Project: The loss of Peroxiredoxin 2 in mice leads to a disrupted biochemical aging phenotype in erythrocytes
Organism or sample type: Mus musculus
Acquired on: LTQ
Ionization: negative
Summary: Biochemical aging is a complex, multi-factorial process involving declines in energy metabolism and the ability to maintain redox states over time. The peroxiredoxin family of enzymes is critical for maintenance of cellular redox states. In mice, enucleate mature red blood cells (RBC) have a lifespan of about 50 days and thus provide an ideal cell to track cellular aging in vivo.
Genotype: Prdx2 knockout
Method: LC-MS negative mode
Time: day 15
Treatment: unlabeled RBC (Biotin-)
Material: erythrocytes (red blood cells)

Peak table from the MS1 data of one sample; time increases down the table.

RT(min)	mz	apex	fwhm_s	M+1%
6.00	508.1	5.9e3	4	-
6.00	251.3	5.5e3	12	-
6.00	708.5	4.9e3	3	-
6.00	607.7	3.2e3	12	-
6.00	733.6	2.8e3	9	-
6.00	530.5	2.7e3	5	-
6.00	316.5	1.1e4	11	-
6.00	314.3	1.0e4	7	-
6.00	667.9	8.3e3	3	-
6.00	695.1	8.2e3	11	-
6.00	554.6	7.5e3	3	-
6.00	200.2	6.6e3	12	-
6.00	724.5	5.3e3	10	-
6.00	512.2	4.8e3	2	-
6.00	237.2	3.7e3	4	-
6.00	633.9	3.2e3	2	-
6.00	273.1	1.9e3	4	-
6.01	485.9	1.2e4	3	-
6.01	639.6	9.4e3	7	50
6.01	460.6	8.3e3	6	-
6.01	144.2	8.1e3	3	-
6.01	354.3	7.5e3	6	-
6.01	356.7	6.0e3	4	-
6.01	653.6	5.2e3	5	-
6.01	300.4	4.8e3	6	-
6.01	880.2	4.2e3	9	-
6.01	503.4	3.5e3	6	-
6.01	140.2	2.9e3	5	-
6.01	714.5	2.7e3	2	-
6.01	489.1	2.4e3	5	-
6.02	419.5	8.8e3	19	-
6.02	775.8	5.7e3	6	-
6.02	539.5	4.8e3	5	-
6.02	732.5	4.3e3	3	-
6.02	441.4	4.1e3	6	-
6.02	312.4	3.8e3	4	-
6.02	361.4	3.3e3	6	-
6.02	684.4	3.0e3	3	-
6.02	712.8	2.4e3	4	-
6.02	655.4	2.4e3	4	-
6.03	645.8	1.3e4	5	-
6.03	680.6	1.1e4	7	-
6.03	849.2	8.9e3	3	34
6.03	882.6	7.3e3	4	-
6.03	658.9	6.6e3	7	-
6.03	400.3	6.4e3	3	-
6.03	458.8	5.4e3	3	-
6.03	443.4	3.9e3	4	-
6.03	234.2	2.5e3	4	-
6.03	512.9	2.3e3	3	-
6.03	330.6	1.3e4	9	-
6.03	542.3	5.0e3	3	-
6.03	391.6	4.7e3	8	-
6.03	619.6	4.6e3	3	-
6.03	744.5	3.3e3	3	-
6.03	926.4	3.2e3	6	-
6.03	631.8	2.9e3	6	-
6.04	243.2	9.7e3	4	-
6.04	765.1	7.5e3	5	-
6.04	652.6	7.0e3	6	-
6.04	594.6	5.9e3	4	-
6.04	682.5	5.0e3	5	-
6.04	864.1	4.4e3	2	-
6.04	891.7	3.9e3	2	-
6.04	687.1	3.7e3	3	-
6.04	413.4	3.6e3	3	-
6.04	434.6	2.5e3	3	-
6.05	395.5	1.2e4	5	-
6.05	694.4	1.1e4	5	-
6.05	262.2	6.1e3	11	-
6.05	624.9	5.3e3	4	62
6.05	328.6	4.5e3	6	-
6.05	495.4	3.9e3	14	-
6.05	710.6	2.9e3	3	-
6.05	932.4	2.0e3	4	-
6.06	354.8	1.0e4	7	-
6.06	723.2	7.6e3	3	-
6.06	452.4	6.1e3	6	-
6.06	244.1	5.4e3	18	-
6.06	580.5	5.3e3	7	-
6.06	221.1	5.0e3	6	-
6.06	803.5	4.8e3	18	-
6.06	878.8	2.3e3	4	-
6.06	574.6	6.2e3	3	-
6.06	693.3	6.2e3	4	-
6.06	613.4	5.0e3	6	-
6.06	363.3	4.8e3	9	-
6.06	566.6	4.4e3	11	-
6.06	868.0	4.0e3	7	-
6.06	110.2	3.4e3	3	-
6.06	222.2	3.4e3	7	-
6.06	272.2	2.5e3	5	-
6.07	278.3	9.4e3	12	-
6.07	160.1	5.4e3	6	-
6.07	651.7	5.2e3	15	-
6.07	903.1	4.9e3	2	-
6.07	385.0	4.1e3	6	-
6.07	453.3	3.8e3	10	-
6.07	437.4	3.3e3	3	-
6.07	498.3	3.2e3	4	-
6.07	670.6	3.1e3	5	-
6.07	142.2	3.1e3	5	-
6.07	865.2	2.5e3	5	-
6.08	581.9	1.3e4	3	-
6.08	119.1	1.1e4	25	-
6.08	689.3	7.6e3	12	-
6.08	298.3	7.3e3	3	-
6.08	890.1	6.2e3	3	-
6.08	583.2	5.4e3	2	-
6.08	342.2	5.1e3	4	-
6.08	170.2	4.7e3	16	-
6.08	563.6	4.4e3	12	-
6.08	871.7	3.9e3	3	-
6.08	608.2	3.8e3	5	-
6.08	338.5	3.8e3	6	-
6.08	268.6	3.1e3	8	-
6.08	289.4	2.4e3	2	-
6.08	689.7	1.0e4	8	-
6.08	212.2	8.3e3	5	-
6.08	679.7	7.4e3	4	-
6.08	358.6	7.0e3	3	-
6.08	665.6	6.3e3	11	-
6.08	341.3	5.7e3	7	-
6.08	644.8	5.3e3	8	-
6.08	479.5	5.0e3	8	-
6.08	242.3	4.9e3	10	-
6.08	616.4	4.8e3	7	58
6.08	707.3	4.4e3	6	-
6.08	386.5	4.3e3	3	-
6.08	456.3	4.0e3	8	-
6.08	686.8	3.5e3	4	-
6.08	577.9	3.3e3	3	-
6.08	294.2	3.2e3	9	-
6.08	394.3	3.0e3	2	-
6.08	534.4	2.9e3	3	-
6.09	775.9	1.1e4	5	-
6.09	830.1	8.6e3	3	-
6.09	428.6	8.2e3	3	-
6.09	676.9	7.0e3	2	-
6.09	611.6	5.8e3	11	59
6.09	768.5	5.6e3	9	-
6.09	610.8	5.5e3	8	-
6.09	828.3	5.3e3	7	-
6.09	416.5	4.8e3	3	-
6.09	904.7	4.7e3	6	82
6.09	210.0	4.6e3	5	-
6.09	280.4	4.5e3	13	-
6.09	910.0	4.0e3	8	-
6.10	748.6	1.0e4	11	-
6.10	329.4	9.2e3	6	-
6.10	325.4	9.0e3	3	-
6.10	351.4	7.6e3	3	-
6.10	881.9	7.0e3	3	-
6.10	708.2	6.4e3	2	-
6.10	721.8	6.1e3	10	-
6.10	723.6	6.1e3	4	-
6.10	732.7	5.2e3	7	-
6.10	696.4	4.9e3	6	-
6.10	393.5	4.8e3	6	-
6.10	739.6	3.6e3	4	-
6.10	946.8	3.3e3	2	-
6.10	671.9	2.1e3	3	-
6.10	702.1	2.1e3	4	-
6.10	324.4	1.8e3	2	-
6.11	353.0	1.0e4	4	-
6.11	264.3	7.1e3	9	-
6.11	343.3	6.9e3	9	-
6.11	695.5	6.7e3	11	-
6.11	258.9	6.3e3	2	-
6.11	694.7	6.1e3	10	-
6.11	709.2	5.7e3	8	-
6.11	652.9	5.2e3	8	-
6.11	204.3	3.7e3	7	-
6.11	275.2	3.1e3	11	-
6.11	272.4	2.7e3	5	-
6.11	493.7	2.4e3	6	-
6.11	399.1	8.6e3	12	-
6.11	793.5	8.4e3	2	-
6.11	886.3	8.3e3	6	-
6.11	327.4	4.4e3	9	-
6.11	578.4	3.4e3	5	-
6.11	699.7	3.3e3	8	-
6.11	310.4	3.2e3	2	-
6.11	879.4	3.2e3	8	-
6.11	878.5	3.0e3	3	-
6.11	387.2	2.3e3	4	-
6.11	296.3	2.2e3	5	-
6.11	361.3	1.9e3	5	-
6.12	638.6	1.2e4	6	-
6.12	637.3	1.1e4	8	-
6.12	690.9	9.9e3	10	-
6.12	692.3	9.9e3	8	-
6.12	816.3	9.3e3	7	-
6.12	610.3	5.7e3	4	-
6.12	682.0	5.0e3	5	-
6.12	710.5	4.5e3	2	-
6.12	624.5	3.6e3	3	-
6.12	837.6	2.5e3	4	-
6.12	583.9	2.2e3	3	-
6.12	273.2	1.8e3	5	-
6.13	888.0	8.8e3	7	-
6.13	276.2	6.6e3	4	-
6.13	765.3	6.2e3	6	-
6.13	677.5	5.9e3	8	-
6.13	747.4	5.9e3	11	-
6.13	364.3	5.7e3	8	-
6.13	687.9	5.0e3	5	-
6.13	323.3	3.7e3	3	-
6.13	413.0	3.7e3	3	-
6.13	340.8	3.1e3	4	-
6.13	140.3	2.9e3	5	-
6.13	773.6	1.3e4	11	-
6.13	137.1	1.3e4	83	-
6.13	373.4	1.0e4	8	-
6.13	618.6	7.9e3	3	57
6.13	263.3	3.7e3	17	-
6.13	400.3	3.5e3	4	-
6.13	226.1	3.0e3	2	-
6.13	925.6	2.9e3	6	-
6.13	893.1	1.6e3	4	-
6.14	664.7	1.2e4	9	-
6.14	407.3	9.4e3	5	43
6.14	688.8	9.1e3	6	-
6.14	680.0	8.3e3	3	-
6.14	802.2	4.7e3	3	-
6.14	673.7	3.1e3	10	-
6.14	235.2	3.0e3	4	-
6.14	702.8	2.7e3	5	-
6.14	238.2	2.6e3	5	-
6.14	907.2	2.6e3	4	-
6.14	753.5	2.3e3	2	-
6.14	600.2	1.9e3	4	-
6.15	381.4	9.8e3	7	-
6.15	162.2	8.5e3	6	-
6.15	722.7	8.2e3	3	-
6.15	709.5	7.7e3	3	-
6.15	658.7	7.0e3	11	-
6.15	372.7	6.5e3	8	-
6.15	565.6	5.8e3	10	-
6.15	661.2	5.7e3	5	-
6.15	407.8	5.5e3	5	-
6.15	871.3	4.6e3	5	-
6.15	508.6	4.0e3	3	-
6.15	488.6	2.8e3	3	-
6.16	774.7	9.7e3	6	-
6.16	298.4	8.3e3	5	-
6.16	885.8	6.9e3	3	-
6.16	708.6	6.4e3	4	-
6.16	160.2	6.0e3	5	-
6.16	705.9	4.3e3	4	-
6.16	607.1	3.7e3	3	-
6.16	452.1	3.7e3	3	-
6.16	315.6	3.6e3	5	-
6.16	307.3	3.4e3	6	-
6.16	535.2	2.4e3	5	-
6.16	807.3	1.3e4	3	-
6.16	863.1	1.0e4	3	-
6.16	767.5	1.0e4	14	-
6.16	666.8	8.9e3	3	-
6.16	429.4	6.6e3	3	-
6.16	751.5	5.4e3	11	-
6.16	328.6	5.3e3	4	-
6.16	818.0	4.7e3	3	-
6.16	579.6	4.5e3	7	-
6.16	715.7	3.9e3	3	-
6.16	674.9	3.6e3	10	-
6.16	433.4	3.5e3	10	-
6.16	368.3	2.3e3	4	-
6.16	556.5	2.1e3	5	-
6.16	584.4	1.9e3	3	-
6.17	690.6	8.8e3	5	-
6.17	731.5	6.6e3	12	-
6.17	668.1	6.4e3	5	-
6.17	640.5	3.5e3	4	-
6.17	787.6	3.0e3	3	-
6.17	626.1	2.9e3	3	-
6.17	355.6	2.9e3	3	-
6.17	424.6	2.7e3	8	-
6.17	216.3	2.6e3	5	-
6.18	720.5	8.5e3	7	-
6.18	660.7	7.7e3	6	-
6.18	374.5	7.3e3	3	-
6.18	228.3	6.4e3	6	-
6.18	352.5	5.0e3	9	-
6.18	658.5	4.4e3	5	-
6.18	682.4	4.2e3	4	-
6.18	326.4	3.8e3	5	-
6.18	240.2	3.0e3	8	-
6.18	608.3	2.9e3	6	-
6.18	696.7	2.6e3	6	-
6.18	797.3	2.2e3	7	-
6.18	680.5	8.8e3	2	-
6.18	659.6	8.2e3	7	-
6.18	118.2	5.8e3	4	-
6.18	439.4	5.2e3	6	-
6.18	461.3	5.0e3	3	-
6.18	882.2	4.1e3	9	-
6.18	291.3	3.9e3	16	-
6.18	891.2	3.6e3	3	-
6.18	851.3	3.3e3	13	-
6.18	698.6	3.3e3	10	-
6.18	353.5	2.8e3	3	-
6.18	386.8	2.5e3	3	-
6.18	947.6	2.4e3	3	-
6.18	769.5	2.3e3	6	-
6.18	627.7	2.1e3	4	-
6.18	908.4	2.0e3	6	-
6.18	932.1	2.0e3	7	-
6.19	647.7	1.2e4	10	-
6.19	476.5	7.0e3	7	-
6.19	252.5	6.5e3	6	-
6.19	606.6	5.8e3	2	-
6.19	826.4	5.6e3	6	-
6.19	477.3	5.0e3	6	-
6.19	549.2	4.1e3	3	-
6.19	688.2	3.9e3	3	-
6.19	442.9	3.9e3	8	-
6.19	800.1	3.3e3	3	-
6.19	906.1	3.3e3	7	-
6.19	142.3	2.8e3	8	-
6.19	491.5	2.6e3	6	-
6.19	915.3	2.5e3	3	-
6.19	391.8	2.3e3	7	-
6.19	357.1	2.0e3	6	-
6.19	598.6	1.8e3	4	-
6.20	804.6	8.9e3	19	-
6.20	818.3	6.6e3	6	-
6.20	816.0	6.1e3	3	-
6.20	883.8	6.0e3	5	-
6.20	679.1	4.4e3	6	-
6.20	248.2	4.0e3	6	-
6.20	623.7	3.9e3	9	-
6.20	610.3	3.4e3	4	-
6.20	627.3	3.2e3	5	-
6.20	375.6	3.0e3	8	-
6.20	208.2	3.0e3	6	-
6.20	541.5	2.3e3	7	-
6.20	509.5	2.2e3	7	-
6.20	911.1	1.6e3	3	-
6.20	396.8	7.1e3	4	-
6.20	474.4	6.4e3	3	-
6.20	707.9	6.3e3	2	-
6.20	865.7	5.9e3	3	-
6.20	665.8	5.3e3	7	-
6.20	634.9	4.3e3	3	-
6.20	372.4	4.2e3	4	-
6.20	825.5	3.0e3	4	-
6.20	456.3	2.9e3	4	-
6.20	670.6	2.8e3	5	-
6.20	217.1	2.6e3	7	-
6.20	654.7	2.6e3	6	-
6.20	651.6	2.4e3	3	-
6.20	642.2	2.4e3	4	-
6.20	704.8	2.2e3	7	-
6.20	289.4	1.8e3	5	-
6.20	555.5	1.5e3	7	-
6.21	392.6	7.9e3	12	-
6.21	382.6	5.8e3	3	-
6.21	680.8	5.3e3	4	-
6.21	431.4	5.2e3	3	-
6.21	867.7	4.0e3	3	-
6.21	711.1	4.0e3	5	-
6.21	706.5	3.3e3	2	-
6.21	413.3	2.8e3	8	-
6.21	907.2	2.7e3	3	-
6.21	401.2	2.7e3	8	-
6.21	813.9	2.2e3	3	-
6.21	340.4	2.0e3	4	-
6.21	290.8	2.0e3	4	-
6.22	861.4	1.2e4	3	-
6.22	144.3	7.8e3	4	-
6.22	839.7	7.4e3	3	-
6.22	505.2	6.6e3	8	-
6.22	168.2	6.1e3	8	-
6.22	407.6	4.8e3	4	-
6.22	415.4	4.2e3	4	-
6.22	399.9	4.1e3	3	-
6.22	828.4	3.2e3	7	-
6.22	416.2	2.3e3	7	-
6.22	702.6	1.6e3	4	-
6.23	750.5	1.1e4	6	-
6.23	105.9	1.1e4	4	-
6.23	860.4	9.4e3	5	-
6.23	805.1	7.6e3	5	82
6.23	178.3	6.6e3	7	-
6.23	749.5	6.1e3	9	-
6.23	824.2	4.7e3	6	-
6.23	437.3	3.3e3	4	-
6.23	386.4	3.2e3	4	-
6.23	385.2	2.8e3	3	-
6.23	752.6	2.8e3	5	-
6.23	482.4	2.5e3	4	-
6.23	440.4	2.0e3	3	-
6.23	379.0	1.4e3	4	-
6.24	886.1	9.9e3	2	-
6.24	329.0	5.6e3	6	-
6.24	881.2	5.1e3	7	-
6.24	896.2	3.6e3	4	-
6.24	442.4	3.5e3	5	-
6.24	394.3	3.0e3	3	-
